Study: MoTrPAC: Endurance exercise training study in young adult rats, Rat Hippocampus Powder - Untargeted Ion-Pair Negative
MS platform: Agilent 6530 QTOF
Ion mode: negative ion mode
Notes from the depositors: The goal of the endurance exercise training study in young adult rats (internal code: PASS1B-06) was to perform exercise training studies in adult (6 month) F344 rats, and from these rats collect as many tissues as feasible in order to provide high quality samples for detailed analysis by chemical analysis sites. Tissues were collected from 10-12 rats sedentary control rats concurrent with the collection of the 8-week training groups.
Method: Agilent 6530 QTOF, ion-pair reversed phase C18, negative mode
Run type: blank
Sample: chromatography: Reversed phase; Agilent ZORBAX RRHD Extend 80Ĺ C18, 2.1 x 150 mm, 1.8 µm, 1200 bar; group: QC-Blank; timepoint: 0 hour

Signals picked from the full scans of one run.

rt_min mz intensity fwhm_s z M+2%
0.32 310.203 3.0e3 5 - -
0.32 59.015 2.7e3 9 - -
0.35 141.017 2.3e3 15 - -
1.00 116.929 3.0e3 16 - -
1.02 628.989 5.1e3 7 - -
1.03 944.965 2.6e3 4 - -
1.03 1176.940 2.6e3 7 - -
1.03 812.975 2.2e3 7 - -
1.03 1008.954 2.1e3 7 - -
1.05 717.010 1.7e4 7 - -
1.05 890.985 9.7e3 7 - -
1.05 972.973 8.1e3 6 - -
1.05 1014.975 6.7e3 6 - -
1.05 892.972 6.2e3 7 - -
1.05 1178.960 4.3e3 5 - -
1.05 759.010 4.0e3 5 - -
1.05 934.966 3.5e3 7 - -
1.05 1122.969 3.1e3 6 - -
1.05 564.977 3.1e3 13 - -
1.05 59.014 2.6e3 9 - -
1.05 883.000 2.6e3 5 - -
1.05 876.978 2.6e3 6 - -
1.05 933.976 2.3e3 6 - -
1.05 938.961 2.1e3 6 - -
1.05 1083.963 1.8e3 5 - -
1.05 982.016 1.8e3 14 - -
1.07 635.007 6.9e3 7 - -
1.07 1098.957 4.4e3 6 - -
1.07 1136.962 4.3e3 7 - -
1.07 1072.991 4.3e3 6 - -
1.07 930.958 4.0e3 6 - -
1.07 990.984 3.4e3 5 - -
1.07 1046.977 3.3e3 5 - -
1.07 964.992 3.3e3 6 - -
1.07 1140.961 3.1e3 5 1 -
1.07 888.976 2.9e3 4 - -
1.07 1164.959 2.6e3 5 - -
1.07 966.966 2.4e3 5 - -
1.07 1064.970 2.4e3 5 - -
1.07 1134.947 2.3e3 7 - -
